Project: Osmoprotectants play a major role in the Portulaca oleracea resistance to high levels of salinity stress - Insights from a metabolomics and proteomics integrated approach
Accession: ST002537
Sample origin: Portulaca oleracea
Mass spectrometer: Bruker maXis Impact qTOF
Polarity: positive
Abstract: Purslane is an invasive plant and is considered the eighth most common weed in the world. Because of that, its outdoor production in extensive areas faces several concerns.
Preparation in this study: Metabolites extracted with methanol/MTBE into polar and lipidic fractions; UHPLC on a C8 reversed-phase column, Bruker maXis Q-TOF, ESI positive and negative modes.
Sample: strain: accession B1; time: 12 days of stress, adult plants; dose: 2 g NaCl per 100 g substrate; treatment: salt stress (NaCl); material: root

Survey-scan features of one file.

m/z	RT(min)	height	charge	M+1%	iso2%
293.2	8.07	1.1e3	-	-	-
797.6	8.07	9.6e2	-	-	-
836.6	8.07	8.8e2	-	-	-
433.3	8.07	8.7e2	-	-	-
739.2	8.08	9.7e2	-	-	-
307.2	8.08	2.1e3	-	-	-
297.2	8.08	9.0e2	-	-	-
1013.2	8.08	8.8e2	-	-	-
327.2	8.09	1.7e3	-	-	-
955.7	8.09	8.4e2	-	-	-
955.2	8.10	9.3e2	-	-	-
762.6	8.11	1.2e3	-	-	-
509.8	8.11	1.1e3	-	-	-
388.2	8.11	8.9e2	-	-	-
781.1	8.11	8.4e2	-	-	-
362.9	8.12	1.6e3	-	-	-
954.7	8.12	9.7e2	-	-	-
461.4	8.12	9.4e2	-	-	-
430.9	8.12	8.9e2	-	-	-
867.6	8.13	1.1e3	-	-	-
720.2	8.13	1.0e3	-	-	-
624.6	8.13	1.0e3	-	-	-
751.5	8.13	8.6e2	-	-	-
868.1	8.13	8.6e2	-	-	-
297.9	8.13	1.0e3	-	-	-
1100.3	8.13	9.4e2	-	-	-
720.5	8.13	8.6e2	-	-	-
406.3	8.14	9.4e2	-	-	-
875.3	8.14	8.7e2	-	-	-
778.6	8.15	9.8e2	-	-	-
307.2	8.18	2.1e3	-	-	-
582.5	8.18	1.1e3	-	-	-
896.6	8.18	9.2e2	-	-	-
762.6	8.18	1.2e3	1	61	-
780.6	8.18	1.1e3	-	-	-
777.9	8.18	9.9e2	-	-	-
353.3	8.18	8.9e2	-	-	-
471.8	8.18	8.2e2	-	-	-
597.4	8.19	1.2e3	-	-	-
681.8	8.19	1.0e3	-	-	-
